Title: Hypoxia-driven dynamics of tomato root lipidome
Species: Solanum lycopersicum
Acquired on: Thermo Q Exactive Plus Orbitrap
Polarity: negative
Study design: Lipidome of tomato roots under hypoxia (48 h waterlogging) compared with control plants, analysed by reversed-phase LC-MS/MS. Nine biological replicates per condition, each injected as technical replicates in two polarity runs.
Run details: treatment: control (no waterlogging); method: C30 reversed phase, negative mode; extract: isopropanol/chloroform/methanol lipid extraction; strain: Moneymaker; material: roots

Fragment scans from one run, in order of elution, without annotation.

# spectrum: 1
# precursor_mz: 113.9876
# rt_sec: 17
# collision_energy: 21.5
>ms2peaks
52.968 -> I=54, 68.994 -> I=999, 69.998 -> I=922, 88.941 -> I=58,
91.010 -> I=52, 97.930 -> I=651, 109.855 -> I=52, 113.987 -> I=166

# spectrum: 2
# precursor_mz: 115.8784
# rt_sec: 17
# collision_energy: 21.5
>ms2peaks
71.045 -> I=46, 99.924 -> I=999, 115.878 -> I=64

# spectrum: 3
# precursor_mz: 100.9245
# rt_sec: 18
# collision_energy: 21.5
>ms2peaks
83.929 -> I=11, 100.924 -> I=999

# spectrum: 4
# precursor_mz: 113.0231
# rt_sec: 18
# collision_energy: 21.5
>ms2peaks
68.994 -> I=999

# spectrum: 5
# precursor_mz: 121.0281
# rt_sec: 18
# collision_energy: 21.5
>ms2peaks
94.028 -> I=56, 100.924 -> I=89, 111.927 -> I=44, 121.028 -> I=999

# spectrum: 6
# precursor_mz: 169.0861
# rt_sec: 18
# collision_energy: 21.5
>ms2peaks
69.911 -> I=570, 71.049 -> I=84, 97.064 -> I=72, 125.059 -> I=130,
125.096 -> I=999, 134.893 -> I=317, 141.091 -> I=71, 169.086 -> I=494

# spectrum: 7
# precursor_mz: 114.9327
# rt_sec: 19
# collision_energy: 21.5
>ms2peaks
68.994 -> I=75, 97.930 -> I=107, 99.924 -> I=757, 114.933 -> I=999

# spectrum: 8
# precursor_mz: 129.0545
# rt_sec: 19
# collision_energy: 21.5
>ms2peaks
69.968 -> I=339, 69.972 -> I=804, 84.984 -> I=999, 85.028 -> I=188,
99.924 -> I=637, 100.932 -> I=118, 129.055 -> I=209

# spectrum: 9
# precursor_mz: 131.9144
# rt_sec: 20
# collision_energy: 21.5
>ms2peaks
99.924 -> I=149, 100.932 -> I=59, 115.919 -> I=999

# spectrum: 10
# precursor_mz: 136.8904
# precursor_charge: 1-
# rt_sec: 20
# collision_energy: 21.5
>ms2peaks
93.033 -> I=74, 136.890 -> I=999

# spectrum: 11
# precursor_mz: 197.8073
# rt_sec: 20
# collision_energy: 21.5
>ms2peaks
61.987 -> I=96, 74.064 -> I=30, 82.059 -> I=37, 112.984 -> I=52,
153.090 -> I=33, 160.841 -> I=84, 162.838 -> I=212, 181.856 -> I=38,
197.807 -> I=999

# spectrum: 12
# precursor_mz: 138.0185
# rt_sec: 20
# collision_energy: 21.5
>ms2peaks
70.892 -> I=102, 70.896 -> I=184, 99.925 -> I=91, 108.020 -> I=68,
111.007 -> I=67, 118.922 -> I=65, 138.018 -> I=999
